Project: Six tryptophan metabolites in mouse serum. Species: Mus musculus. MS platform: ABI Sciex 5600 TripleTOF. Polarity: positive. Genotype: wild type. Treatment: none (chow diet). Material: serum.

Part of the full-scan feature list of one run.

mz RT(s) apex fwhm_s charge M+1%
450.3260 762 4.2e2 31 - -
686.9383 762 4.1e2 16 - -
539.3389 762 4.0e2 23 - -
283.1889 762 3.7e2 28 - -
217.1055 762 3.6e2 16 - -
84.9941 762 3.4e2 36 - -
467.2827 762 3.0e2 26 - -
335.2193 764 2.4e3 16 - -
319.1874 764 1.6e3 10 - -
243.1590 764 1.4e3 21 - -
512.3328 764 6.2e2 18 - -
303.1561 764 5.1e2 26 - -
358.2854 767 2.3e3 16 - -
451.2293 767 2.3e3 10 - -
511.2865 767 9.8e2 23 - -
223.1689 767 6.8e2 13 - -
171.1010 767 6.2e2 23 - -
349.2005 767 3.9e2 16 - -
310.1319 767 3.4e2 16 - -
447.3073 769 2.1e3 10 - -
241.1409 769 1.8e3 13 - -
351.2530 769 9.9e2 16 - -
725.4602 769 5.8e2 16 - -
578.3438 769 5.2e2 13 - -
309.1685 769 4.6e2 28 - -
263.1629 769 4.4e2 36 - -
350.2544 769 3.6e2 28 - -
676.4826 769 3.0e2 16 - -
124.0863 769 2.3e2 36 - -
540.3620 772 1.4e3 10 - -
253.1790 772 1.1e3 10 - -
449.3247 772 9.1e2 23 - -
681.4359 772 6.9e2 18 - -
510.3201 772 6.8e2 18 - -
671.9332 772 4.6e2 26 - -
333.2036 772 4.5e2 36 - -
469.3289 774 1.7e3 10 - -
415.2597 774 1.1e3 8 - -
593.3856 774 8.9e2 16 - -
649.9208 774 5.9e2 39 - -
627.9101 774 5.6e2 23 - -
588.4288 774 4.7e2 10 - -
478.3256 774 4.0e2 23 - -
674.9139 774 3.5e2 10 - -
564.3524 777 1.8e3 13 - -
225.1847 777 1.1e3 13 - -
433.3303 777 1.1e3 36 - -
549.3584 777 1.1e3 16 - -
615.3514 777 1.0e3 23 - -
267.1577 777 8.9e2 13 - -
461.3070 777 8.5e2 13 - -
484.2944 777 8.5e2 54 - -
649.4111 777 6.3e2 10 - -
431.3147 777 6.1e2 21 - -
586.8626 777 5.5e2 13 - -
469.3643 777 4.9e2 18 - -
474.3204 777 4.8e2 13 - -
506.3336 777 4.7e2 16 - -
544.4042 777 4.2e2 10 - -
472.3077 777 3.8e2 23 - -
226.1818 777 3.1e2 18 - -
522.2850 780 2.7e3 21 - -
295.1891 780 1.4e3 16 - -
466.2877 780 1.2e3 28 - -
544.2657 780 1.0e3 21 - -
597.2506 780 1.0e3 16 - -
265.1789 780 9.9e2 26 - -
410.7605 780 3.4e2 23 - -
98.9609 780 2.9e2 39 - -
443.2644 782 2.7e3 18 - -
385.2587 782 2.2e3 10 - -
249.1844 782 1.4e3 16 - -
317.1719 782 9.5e2 16 - -
580.3583 782 4.2e2 10 - -
453.1674 785 2.2e3 18 - -
491.2994 785 1.3e3 21 - -
473.3226 785 1.2e3 28 - -
488.8205 785 7.3e2 18 - -
561.3600 785 6.2e2 10 - -
458.2943 785 5.5e2 26 - -
872.5605 785 5.4e2 18 - -
833.5855 785 4.7e2 18 - -
588.3647 787 2.6e3 23 - -
195.1014 787 2.5e3 10 - -
167.0697 787 1.7e3 13 - -
615.3812 787 1.6e3 10 - -
466.8115 787 1.2e3 16 - -
403.2493 787 1.1e3 16 - -
444.7964 787 1.0e3 16 - -
567.3242 787 7.2e2 16 - -
510.8346 787 6.5e2 16 - -
739.4781 790 2.4e3 13 1 46
695.4511 790 1.8e3 16 - -
783.5088 790 1.6e3 13 - -
827.5340 790 1.4e3 16 - -
267.1953 790 1.3e3 21 - -
734.5196 790 1.1e3 16 - -
751.5695 790 1.0e3 34 - -
826.5326 790 7.2e2 21 - -
475.2871 790 6.7e2 13 - -
651.4280 793 2.4e3 13 - -
279.1956 793 1.7e3 18 - -
690.4988 793 1.7e3 10 - -
696.4559 793 1.6e3 10 - -
602.4440 793 1.4e3 10 - -
646.4723 793 1.2e3 10 - -
457.2805 793 1.2e3 13 - -
309.2046 793 1.1e3 26 - -
469.2886 793 1.1e3 21 - -
871.5534 793 1.1e3 21 - -
83.9964 793 9.0e2 73 - -
489.3166 793 8.1e2 13 - -
517.3368 793 8.1e2 26 - -
339.2147 793 7.4e2 21 - -
497.2970 793 7.2e2 23 - -
331.1882 793 6.5e2 13 - -
293.2080 793 6.3e2 28 - -
126.9605 793 6.3e2 47 - -
607.3996 795 2.1e3 13 - -
583.8819 795 1.4e3 13 2 62
822.5761 795 1.3e3 16 - -
335.2184 795 9.8e2 26 - -
124.9636 795 8.7e2 65 - -
628.4087 795 5.4e2 26 - -
563.3745 798 2.1e3 16 - -
539.8554 798 1.7e3 23 - -
561.8698 798 1.6e3 26 2 81
586.3606 798 1.4e3 23 - -
542.8355 798 9.5e2 16 - -
605.8938 798 8.0e2 36 2 104
666.4163 798 6.3e2 10 - -
701.5570 800 2.6e3 39 - -
498.3072 800 2.4e3 16 - -
517.8429 800 2.2e3 10 - -
356.2924 800 1.6e3 49 - -
465.2990 800 1.6e3 21 - -
509.3296 800 1.5e3 21 - -
553.3540 800 1.4e3 13 - -
487.3163 800 1.4e3 13 - -
493.3535 800 9.6e2 10 - -
531.3421 800 9.5e2 16 - -
359.2206 800 8.5e2 18 - -
608.3700 800 8.3e2 21 - -
531.8515 800 8.1e2 16 2 100
520.8245 800 8.1e2 16 - -
367.2099 800 5.5e2 16 - -
333.2044 800 5.1e2 10 - -
473.8167 803 2.4e3 13 - -
787.6020 803 2.3e3 16 - -
454.2851 803 2.0e3 26 - -
791.5610 803 1.9e3 36 - -
451.8040 803 1.7e3 10 - -
793.5536 803 1.3e3 39 - -
454.3123 803 1.3e3 8 - -
443.2931 803 1.2e3 13 - -
973.6291 803 1.2e3 10 - -
762.5023 803 7.4e2 13 - -
634.9149 806 2.8e3 21 2 61
785.5834 806 2.6e3 34 - -
885.5748 806 2.3e3 10 - -
678.9392 806 1.7e3 16 2 72
659.9049 806 1.4e3 8 - -
656.9269 806 1.4e3 13 2 102
723.5343 806 9.3e2 39 - -
681.4172 806 9.0e2 18 - -
455.3135 806 8.2e2 16 - -
952.5363 806 7.0e2 16 - -
371.2646 806 6.2e2 21 - -
612.9029 808 2.5e3 26 2 85
841.5522 808 1.8e3 16 - -
615.8845 808 8.9e2 16 - -
637.3940 811 2.6e3 18 2 51
878.5646 811 2.6e3 31 1 40
571.8575 811 2.5e3 10 - -
560.3650 811 2.3e3 16 - -
604.3916 811 2.2e3 10 - -
571.3826 811 1.9e3 16 - -
826.5379 811 1.8e3 21 - -
588.4127 811 1.7e3 13 - -
702.5599 811 1.7e3 31 - -
626.3996 811 1.6e3 10 - -
580.4027 811 1.6e3 16 - -
678.3996 811 1.5e3 13 - -
593.3987 811 1.4e3 13 - -
582.8806 811 1.3e3 13 - -
728.5183 811 1.1e3 18 - -
389.2678 811 9.5e2 26 - -
865.5290 811 9.1e2 49 - -
573.3882 811 9.1e2 41 - -
538.3526 813 2.9e3 21 2 94
527.3589 813 2.8e3 13 2 71
505.3478 813 2.6e3 18 - -
768.5515 813 2.2e3 49 1 65
535.8734 813 2.1e3 16 2 101
708.4635 813 2.1e3 18 - -
802.5319 813 2.1e3 23 - -
729.9731 813 1.9e3 23 - -
446.3717 813 1.5e3 10 - -
651.4056 813 1.4e3 21 - -
818.5623 813 1.2e3 23 - -
685.9488 816 2.8e3 16 - -
710.4430 816 2.3e3 18 - -
605.3978 816 2.0e3 16 - -
566.4528 816 1.9e3 18 - -
822.5583 816 1.6e3 26 - -
622.9225 816 1.5e3 21 - -
469.8334 816 1.5e3 10 - -
319.1614 816 1.4e3 28 - -
498.3481 816 1.4e3 18 - -
410.2550 816 1.1e3 13 - -
794.5671 816 1.0e3 28 - -
643.4269 816 1.0e3 18 - -
299.2928 816 9.3e2 31 - -
622.3883 819 2.8e3 13 2 81
449.3217 819 2.3e3 8 - -
666.9135 819 2.3e3 10 - -
626.9085 819 1.9e3 16 - -
461.3203 819 1.9e3 10 - -
633.4104 821 2.1e3 13 - -
485.3224 821 1.8e3 13 - -
740.4354 821 1.6e3 36 - -
854.5591 824 2.9e3 10 - -
385.3452 824 2.2e3 28 - -
894.6305 824 2.1e3 10 - -
833.5856 824 1.8e3 10 - -
533.3669 824 1.7e3 10 - -
728.4719 824 1.7e3 16 - -
512.3503 826 2.5e3 16 - -
655.9303 826 1.7e3 16 - -
480.2986 826 1.5e3 21 - -
674.4344 826 1.5e3 28 - -
606.3797 829 1.8e3 23 - -
717.4773 829 1.8e3 16 - -
638.4422 831 2.7e3 10 - -
996.7027 831 2.2e3 10 - -
527.3405 831 2.0e3 16 - -
695.4369 831 1.9e3 21 - -
594.3723 831 1.7e3 41 - -
766.0042 837 2.4e3 13 - -
676.4223 837 2.1e3 31 - -
615.9282 839 2.5e3 16 - -
629.8967 839 2.5e3 13 - -
640.9189 839 2.3e3 23 - -
501.8365 839 2.0e3 16 - -
813.5382 839 1.2e3 23 - -
864.6209 842 2.7e3 10 - -
697.4895 842 2.2e3 21 - -
852.5506 842 2.0e3 34 - -
847.5458 842 9.7e2 18 - -
675.4753 844 2.5e3 13 - -
649.4359 844 2.1e3 23 - -
718.5499 844 2.1e3 21 - -
717.5559 847 1.8e3 18 - -
429.3739 850 2.9e3 21 - -
524.3665 850 2.8e3 16 - -
650.4047 850 2.7e3 26 - -
401.2623 850 2.4e3 31 - -
526.2972 850 2.3e3 23 - -
505.8638 850 2.3e3 10 - -
352.7929 850 2.3e3 16 - -
399.7621 850 2.3e3 52 - -
828.5561 850 2.2e3 28 - -
508.8436 850 1.7e3 10 - -
379.2507 850 1.7e3 31 - -
782.3427 852 2.6e3 31 - -
822.5973 852 2.5e3 65 - -
864.5547 852 2.3e3 21 - -
653.4576 852 2.3e3 10 - -
681.4330 852 1.6e3 10 - -
740.5105 855 2.7e3 18 - -
592.9114 855 2.6e3 23 - -
730.5363 857 2.2e3 26 - -
720.9723 857 2.1e3 18 - -
927.6151 860 2.4e3 16 - -
780.0154 865 2.4e3 26 - -
587.4217 865 2.3e3 16 - -
548.8811 868 2.6e3 16 - -
570.8940 868 2.4e3 13 2 95
603.9028 868 2.4e3 10 - -
578.9079 868 2.4e3 23 - -
754.5355 868 2.3e3 10 - -
682.4810 868 2.3e3 13 - -
732.5417 868 2.1e3 21 - -
400.2672 868 2.1e3 21 - -
772.5191 868 1.8e3 16 - -
878.6459 868 1.8e3 10 - -
822.5479 868 1.4e3 23 - -
184.0726 868 1.3e3 39 - -
537.3597 870 2.8e3 21 - -
380.2515 870 2.6e3 60 - -
883.5888 870 2.5e3 10 - -
665.4589 870 2.2e3 16 - -
676.9538 870 2.2e3 23 - -
738.4975 870 1.4e3 23 - -
642.4212 873 2.4e3 16 - -
640.4190 875 1.5e3 23 - -
629.9422 878 2.7e3 21 - -
747.5139 878 1.9e3 16 - -
546.3735 878 1.7e3 13 - -
816.5823 878 1.5e3 16 - -
632.4180 881 2.6e3 21 2 104
722.5118 881 2.6e3 13 - -
839.5706 881 2.5e3 21 1 57
771.5058 881 2.4e3 13 - -
680.4215 881 1.9e3 26 - -
650.4329 881 1.8e3 13 - -
755.5376 881 1.4e3 57 - -
701.3331 881 1.4e3 16 - -
654.9446 881 1.0e3 13 - -
718.4628 881 8.8e2 16 - -
515.3479 883 2.9e3 18 2 57
760.4908 883 2.9e3 21 - -
727.4829 883 2.7e3 8 2 90
616.4445 883 2.7e3 8 - -
850.5784 883 1.7e3 13 - -
600.3936 883 1.7e3 26 - -
631.4314 883 1.7e3 31 - -
665.9261 883 1.6e3 13 - -
834.5978 883 1.6e3 10 - -
733.5227 883 1.3e3 16 - -
731.5286 883 1.2e3 13 - -
371.7662 883 1.1e3 26 - -
512.8686 883 1.0e3 13 - -
381.3507 883 1.0e3 23 - -
523.8617 886 2.5e3 18 - -
607.9274 886 2.1e3 13 - -
705.4686 886 2.0e3 18 1 49
425.2873 886 1.8e3 21 - -
638.4534 886 1.3e3 13 - -
880.5567 886 9.8e2 18 - -
580.3620 888 2.2e3 10 - -
853.5555 888 1.8e3 80 - -
985.6594 888 1.7e3 13 1 75
594.4302 888 1.6e3 18 2 68
599.9201 888 1.2e3 16 - -
526.8422 888 1.2e3 13 - -
380.7531 888 9.8e2 26 - -
712.0062 888 8.3e2 10 - -
714.4829 891 2.7e3 26 - -
680.9743 891 1.1e3 18 - -
691.9669 894 2.8e3 23 2 103
284.2947 894 2.6e3 18 - -
577.4017 894 2.0e3 18 - -
588.8996 894 1.6e3 18 - -
682.4421 896 6.8e2 26 - -
469.3123 899 2.1e3 21 - -
683.4521 899 1.8e3 31 - -
555.3912 899 1.7e3 10 - -
809.0386 899 1.6e3 26 - -
720.5711 899 1.5e3 16 - -
870.5460 899 1.4e3 31 - -
545.3732 899 1.3e3 23 - -
609.4001 899 1.1e3 13 - -
941.6376 899 1.0e3 10 - -
471.3195 899 7.9e2 18 - -
574.8958 901 2.9e3 23 2 98
779.5350 901 2.6e3 60 - -
787.0281 901 2.3e3 16 2 108
822.5952 901 2.2e3 31 - -
566.3840 901 2.2e3 18 2 66
882.5888 901 2.0e3 10 - -
689.4883 901 1.9e3 23 - -
766.5259 901 1.9e3 23 - -
902.5351 901 1.9e3 39 - -
864.5569 901 1.8e3 47 - -
667.4771 901 1.8e3 13 2 52
661.4398 901 1.8e3 18 2 89
544.3693 901 1.8e3 10 - -
904.5538 901 1.7e3 18 - -
658.9664 901 1.7e3 13 2 102
693.4694 901 1.4e3 10 - -
285.2791 901 1.4e3 16 - -
563.9020 901 1.4e3 28 2 71
572.4160 901 1.2e3 21 - -
735.4885 901 1.1e3 28 - -
683.9625 901 1.1e3 26 - -
601.4034 901 1.0e3 28 - -
844.5786 901 9.8e2 18 - -
124.9637 901 8.9e2 60 - -
623.4141 901 8.4e2 18 - -
567.3810 901 7.7e2 18 - -
618.4177 901 7.6e2 39 - -
606.3861 901 7.5e2 13 - -
765.0150 904 2.6e3 18 2 109
787.6006 904 2.4e3 60 - -
767.4942 904 1.7e3 34 2 56
794.5623 904 1.5e3 39 - -
863.4066 904 1.4e3 54 - -
768.5541 904 1.3e3 16 - -
656.4290 904 1.3e3 18 - -
864.4639 904 1.2e3 21 - -
608.3899 904 1.2e3 34 - -
581.3825 904 1.2e3 44 - -
681.4766 904 1.1e3 28 - -
762.5350 904 1.0e3 26 - -
652.4232 904 9.8e2 28 - -
653.4359 904 9.4e2 41 - -
542.3219 904 9.4e2 26 - -
628.4372 907 2.9e3 10 2 47
552.8824 907 2.5e3 21 2 65
